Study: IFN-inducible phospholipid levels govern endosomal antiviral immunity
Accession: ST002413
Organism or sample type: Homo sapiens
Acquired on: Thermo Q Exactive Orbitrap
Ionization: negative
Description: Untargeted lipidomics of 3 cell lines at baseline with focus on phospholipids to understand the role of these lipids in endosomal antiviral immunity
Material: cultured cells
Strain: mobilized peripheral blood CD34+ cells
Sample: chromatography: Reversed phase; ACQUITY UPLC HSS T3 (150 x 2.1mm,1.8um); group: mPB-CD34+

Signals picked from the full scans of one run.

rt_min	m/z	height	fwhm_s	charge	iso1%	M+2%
8.88	828.5791	7.2e3	49	-	-	-
8.88	369.1287	6.3e3	20	-	-	-
8.88	182.8613	5.6e3	8	-	-	-
8.88	180.9234	5.4e3	5	-	-	-
8.88	659.3712	4.8e3	11	-	-	-
8.88	748.5310	4.7e3	4	-	-	-
8.88	541.3075	4.3e3	11	-	-	-
8.90	210.9316	7.2e3	32	-	-	-
8.90	1380.9980	5.7e3	19	-	-	-
8.90	524.0958	4.4e3	7	-	-	-
8.92	507.1491	1.0e4	84	-	-	-
8.92	237.1502	4.4e3	8	-	-	-
8.93	504.2777	7.8e3	8	-	-	-
8.93	580.2142	6.6e3	25	-	-	-
8.93	762.5251	6.2e3	12	-	-	-
8.93	367.3597	5.8e3	7	-	-	-
8.94	181.0981	5.2e3	6	-	-	-
8.95	397.3339	9.5e3	4	-	-	-
8.95	531.3310	8.3e3	4	-	-	-
8.95	311.1513	5.5e3	11	-	-	-
8.95	339.3282	4.5e3	5	-	-	-
8.95	235.9542	4.1e3	8	-	-	-
8.97	655.4456	1.8e4	4	-	-	-
8.97	856.6475	7.5e3	26	-	-	-
8.97	578.3492	7.3e3	7	-	-	-
8.97	545.2838	7.3e3	11	-	-	-
8.97	257.1767	6.9e3	13	-	-	-
8.97	251.2025	5.7e3	52	-	-	-
8.97	819.6362	5.1e3	23	-	-	-
8.97	172.1421	4.9e3	8	-	-	-
8.97	192.1029	4.6e3	6	-	-	-
8.97	519.1513	4.6e3	6	-	-	-
8.97	223.0287	4.5e3	8	-	-	-
8.97	158.0899	4.1e3	6	-	-	-
8.97	744.5239	3.9e3	7	-	-	-
8.98	699.4999	1.0e4	48	-	-	-
8.98	198.9417	6.7e3	8	-	-	-
8.98	219.9779	6.0e3	9	-	-	-
8.98	732.4853	5.2e3	8	-	-	-
8.98	774.5689	5.2e3	8	-	-	-
8.98	198.9043	5.1e3	14	-	-	-
8.98	236.0968	4.5e3	4	-	-	-
8.99	325.1690	5.9e3	10	-	-	-
8.99	614.1461	5.0e3	11	-	-	-
9.00	914.6141	6.7e3	10	-	-	-
9.00	656.1931	6.0e3	17	-	-	-
9.00	538.1669	5.7e3	4	-	-	-
9.00	235.1344	5.7e3	6	-	-	-
9.00	842.5948	5.3e3	25	-	-	-
9.00	163.0873	4.9e3	4	-	-	-
9.02	180.8784	5.0e3	4	-	-	-
9.03	409.2464	1.8e4	142	-	-	-
9.03	455.2521	1.1e4	108	-	-	-
9.03	203.9300	1.1e4	146	-	-	-
9.03	162.0192	9.5e3	106	-	-	-
9.03	599.2525	7.3e3	30	-	-	-
9.03	185.9111	7.2e3	98	-	-	-
9.03	239.0680	7.2e3	20	-	-	-
9.03	262.9771	7.0e3	30	-	-	-
9.03	220.9552	6.7e3	99	-	-	-
9.03	792.5759	6.6e3	5	-	-	-
9.03	508.1505	6.4e3	18	-	-	-
9.03	205.9281	6.1e3	6	-	-	-
9.03	160.0723	5.1e3	8	-	-	-
9.04	480.3113	3.1e4	5	-	-	-
9.04	250.1457	1.1e4	25	-	-	-
9.04	390.2959	9.6e3	3	-	-	-
9.04	527.2920	5.5e3	10	-	-	-
9.04	215.1292	5.1e3	10	-	-	-
9.04	524.3359	4.6e3	4	-	-	-
9.05	305.2498	3.6e4	4	-	-	-
9.05	375.2766	2.1e4	4	-	-	-
9.05	772.5883	8.8e3	56	-	-	-
9.05	257.9257	7.2e3	143	-	-	-
9.07	223.1344	6.4e3	46	-	-	-
9.09	507.3764	8.0e3	21	-	-	-
9.09	197.0204	7.6e3	75	-	-	-
9.09	481.2860	6.5e3	24	-	-	-
9.09	474.3397	6.4e3	21	-	-	-
9.11	627.4155	2.2e4	6	-	-	-
9.11	418.1781	2.2e4	6	-	-	-
9.11	509.1489	1.9e4	124	-	-	-
9.11	433.1911	1.9e4	8	-	-	-
9.11	272.8843	1.7e4	91	-	-	-
9.11	1280.0023	1.6e4	292	-	-	-
9.11	391.2096	1.5e4	6	-	-	-
9.11	434.1712	1.5e4	7	-	-	-
9.11	499.1843	1.4e4	8	-	-	-
9.11	487.2284	1.2e4	9	-	-	-
9.11	361.2485	1.1e4	6	-	-	-
9.11	516.1748	9.3e3	8	-	-	-
9.11	192.9113	8.4e3	11	-	-	-
9.11	199.0977	7.6e3	15	-	-	-
9.11	485.1667	7.5e3	7	-	-	-
9.11	232.9252	7.4e3	14	-	-	-
9.11	215.1655	7.4e3	71	-	-	-
9.11	296.2242	7.1e3	16	-	-	-
9.11	269.8619	6.8e3	24	-	-	-
9.11	342.2002	6.4e3	16	-	-	-
9.11	425.1113	6.4e3	20	-	-	-
